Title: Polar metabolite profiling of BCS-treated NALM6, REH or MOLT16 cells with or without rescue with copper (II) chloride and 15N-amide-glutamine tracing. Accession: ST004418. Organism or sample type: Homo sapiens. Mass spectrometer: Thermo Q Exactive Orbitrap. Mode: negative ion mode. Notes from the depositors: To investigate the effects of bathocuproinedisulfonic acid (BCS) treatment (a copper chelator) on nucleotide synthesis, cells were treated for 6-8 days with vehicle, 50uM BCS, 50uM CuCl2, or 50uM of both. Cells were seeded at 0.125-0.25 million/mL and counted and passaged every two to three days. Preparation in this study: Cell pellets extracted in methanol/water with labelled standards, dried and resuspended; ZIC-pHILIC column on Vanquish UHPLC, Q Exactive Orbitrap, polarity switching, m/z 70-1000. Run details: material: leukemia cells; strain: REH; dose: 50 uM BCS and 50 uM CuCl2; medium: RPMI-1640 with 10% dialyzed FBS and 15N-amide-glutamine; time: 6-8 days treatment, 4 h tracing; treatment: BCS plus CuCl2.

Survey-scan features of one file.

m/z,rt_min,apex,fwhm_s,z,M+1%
141.986,4.64,1.8e6,6,-,-
286.972,4.66,1.6e6,51,-,-
243.991,4.66,1.5e6,4,-,-
309.993,4.66,1.4e6,4,-,-
262.978,4.66,1.4e6,6,-,-
76.748,4.66,1.2e6,9,-,-
108.004,4.69,1.9e6,14,-,-
259.873,4.69,1.1e6,13,-,-
259.965,4.71,1.6e6,19,-,-
259.999,4.73,9.3e5,6,-,-
167.989,4.73,1.9e6,7,-,-
147.016,4.73,1.7e6,6,-,-
394.876,4.73,1.6e6,12,-,-
260.095,4.73,1.4e6,12,-,-
82.996,4.76,2.3e6,6,-,-
258.875,4.76,1.6e6,17,-,-
230.976,4.76,1.3e6,4,-,-
310.977,4.78,2.0e6,16,-,-
230.996,4.78,1.2e6,6,-,-
243.991,4.81,1.9e6,6,-,-
176.019,4.81,1.6e6,9,-,-
227.011,4.81,1.2e6,5,-,-
259.096,4.83,1.9e6,19,-,-
244.008,4.83,1.4e6,10,-,-
138.944,4.86,2.2e6,48,-,-
88.107,4.86,2.1e6,19,-,-
78.906,4.86,1.6e6,39,-,-
258.191,4.87,7.3e5,23,-,-
229.975,4.88,2.2e6,4,-,-
259.966,4.88,1.8e6,13,-,-
306.843,4.88,1.5e6,25,-,-
259.872,4.88,1.3e6,10,-,-
229.999,4.90,2.2e6,9,-,-
586.994,4.90,1.3e6,10,-,-
302.015,4.90,1.1e6,10,-,-
260.094,4.90,9.8e5,7,-,-
155.978,4.95,2.2e6,12,-,-
205.983,4.95,1.5e6,9,-,-
88.107,4.98,2.3e6,17,-,-
305.979,4.98,2.2e6,6,-,-
394.916,4.98,1.5e6,12,-,-
176.985,5.00,2.0e6,17,-,-
258.012,5.00,2.0e6,10,-,-
307.128,5.02,1.7e6,26,-,-
258.020,5.02,1.6e6,6,-,-
394.885,5.02,1.4e6,4,-,-
394.900,5.05,1.7e6,6,-,-
247.978,5.05,1.6e6,6,-,-
263.972,5.07,2.2e6,4,-,-
258.016,5.07,1.8e6,4,-,-
230.997,5.07,1.6e6,8,-,-
306.843,5.07,1.4e6,16,-,-
244.008,5.07,1.4e6,5,-,-
257.944,5.09,7.2e5,6,-,-
135.058,5.10,2.3e6,13,-,-
396.178,5.10,1.3e6,6,-,-
139.031,5.12,1.9e6,12,-,-
338.958,5.12,1.5e6,9,-,-
261.227,5.14,1.3e6,65,-,-
76.748,5.14,1.7e6,17,-,-
259.966,5.14,1.5e6,4,-,-
259.965,5.14,1.4e6,7,-,-
230.996,5.19,1.7e6,9,-,-
257.940,5.22,2.3e6,7,-,-
155.978,5.22,2.2e6,17,-,-
395.015,5.22,2.2e6,46,-,-
227.011,5.22,1.2e6,6,-,-
261.990,5.24,1.5e6,13,-,-
233.987,5.26,1.7e6,13,-,-
395.052,5.26,1.6e6,9,-,-
259.094,5.26,1.5e6,4,-,-
258.873,5.26,1.4e6,3,-,-
139.031,5.29,1.6e6,9,-,-
292.965,5.29,1.5e6,12,-,-
259.964,5.31,2.1e6,14,-,-
76.748,5.31,1.8e6,30,-,-
302.015,5.31,1.7e6,6,-,-
246.970,5.31,1.3e6,10,-,-
586.994,5.31,1.1e6,4,-,-
395.045,5.33,1.8e6,4,-,-
229.017,5.34,2.2e6,8,-,-
812.921,5.34,2.2e6,7,-,-
147.031,5.34,2.1e6,6,-,-
126.970,5.34,1.7e6,13,-,-
310.978,5.36,1.6e6,20,-,-
257.935,5.36,2.0e6,12,-,-
230.976,5.36,1.2e6,7,-,-
108.005,5.39,2.0e6,22,-,-
260.095,5.39,1.5e6,6,-,-
259.967,5.39,1.5e6,10,-,-
286.972,5.39,1.1e6,7,-,-
243.991,5.41,1.9e6,20,-,-
78.906,5.41,1.7e6,53,-,-
82.996,5.43,1.9e6,7,-,-
88.108,5.43,1.8e6,10,-,-
173.027,5.46,1.6e6,9,-,-
257.944,5.46,1.5e6,12,-,-
153.989,5.48,2.3e6,9,-,-
261.990,5.48,2.0e6,13,-,-
307.130,5.48,1.6e6,6,-,-
259.094,5.51,1.4e6,3,-,-
243.991,5.53,1.5e6,9,-,-
261.227,5.57,1.0e6,19,-,-
396.934,5.58,1.5e6,6,-,-
257.956,5.60,1.2e6,6,-,-
258.012,5.60,2.3e6,5,-,-
230.996,5.60,2.1e6,9,-,-
259.964,5.60,1.7e6,6,-,-
395.758,5.62,8.3e5,6,-,-
139.031,5.63,1.6e6,17,-,-
306.843,5.65,1.8e6,17,-,-
307.126,5.65,1.3e6,9,-,-
189.980,5.67,2.2e6,6,-,-
138.944,5.67,2.0e6,10,-,-
310.978,5.67,1.5e6,10,-,-
259.965,5.70,1.6e6,10,-,-
307.130,5.70,1.6e6,7,-,-
305.979,5.72,2.0e6,13,-,-
247.978,5.72,1.9e6,6,-,-
263.972,5.72,1.7e6,6,-,-
258.016,5.75,2.1e6,6,-,-
138.970,5.75,1.9e6,9,-,-
258.023,5.75,1.9e6,9,-,-
243.991,5.75,1.5e6,4,-,-
259.096,5.75,1.4e6,13,-,-
233.987,5.77,5.8e5,7,-,-
303.007,5.77,5.7e5,6,-,-
255.240,5.77,5.2e5,7,-,-
82.996,5.77,2.1e6,13,-,-
259.868,5.77,1.2e6,7,-,-
259.966,5.77,1.2e6,4,-,-
258.032,5.77,1.2e6,7,-,-
291.975,5.79,2.1e6,10,-,-
593.983,5.79,7.9e5,35,-,-
258.012,5.82,1.6e6,4,-,-
379.979,5.82,1.3e6,10,-,-
151.995,5.82,1.2e6,10,-,-
299.034,5.82,1.0e6,7,-,-
339.084,5.82,8.1e5,9,-,-
352.982,5.84,1.7e6,13,-,-
257.939,5.84,1.4e6,6,-,-
306.841,5.84,7.3e5,19,-,-
199.992,5.87,1.3e6,7,-,-
126.970,5.87,1.1e6,35,-,-
333.043,5.87,7.9e5,6,-,-
260.003,5.87,5.7e5,10,-,-
257.940,5.89,1.4e6,6,-,-
394.886,5.89,1.4e6,7,-,-
173.008,5.89,1.3e6,7,-,-
255.234,5.89,1.1e6,13,-,-
395.038,5.89,1.1e6,9,-,-
587.997,5.89,1.0e6,7,-,-
258.020,5.89,1.0e6,7,-,-
123.016,5.89,7.9e5,12,-,-
263.972,5.89,7.1e5,7,-,-
595.982,5.91,7.4e5,17,-,-
236.969,5.91,4.9e5,7,-,-
277.990,5.92,1.8e6,15,-,-
257.956,5.92,1.7e6,10,-,-
126.988,5.92,1.3e6,7,-,-
244.008,5.92,7.8e5,13,-,-
288.918,5.92,5.0e5,6,-,-
261.974,5.93,1.3e6,10,-,-
394.767,5.93,8.4e5,4,-,-
395.008,5.94,2.1e6,29,-,-
274.001,5.94,1.4e6,25,-,-
261.990,5.94,1.1e6,8,-,-
230.995,5.94,1.0e6,3,-,-
168.047,5.94,1.0e6,12,-,-
396.934,5.94,8.6e5,10,-,-
145.015,5.94,6.4e5,6,-,-
259.972,5.96,1.2e6,7,-,-
198.003,5.96,2.0e6,13,-,-
270.043,5.96,7.3e5,6,-,-
262.984,5.99,1.5e6,6,-,-
175.487,5.99,1.2e6,10,-,-
394.916,5.99,1.1e6,10,-,-
307.128,5.99,6.6e5,34,-,-
335.017,6.01,1.8e6,54,-,-
260.091,6.01,2.3e5,6,-,-
367.007,6.01,1.4e6,48,-,-
294.994,6.01,7.6e5,6,-,-
201.998,6.01,7.1e5,6,-,-
141.986,6.01,6.1e5,10,-,-
258.874,6.01,5.4e5,10,-,-
306.847,6.01,4.9e5,9,-,-
87.996,6.04,1.5e6,6,-,-
286.920,6.04,1.2e6,25,-,-
242.177,6.04,8.7e5,7,-,-
277.983,6.04,6.2e5,9,-,-
126.987,6.06,1.1e6,10,-,-
305.979,6.06,7.7e5,9,-,-
82.996,6.06,7.5e5,13,-,-
261.989,6.06,5.8e5,6,-,-
76.748,6.06,5.7e5,17,-,-
293.176,6.06,4.8e5,10,-,-
260.003,6.06,4.7e5,6,-,-
288.918,6.06,4.6e5,7,-,-
394.764,6.08,1.5e6,10,-,-
259.096,6.08,4.0e5,9,-,-
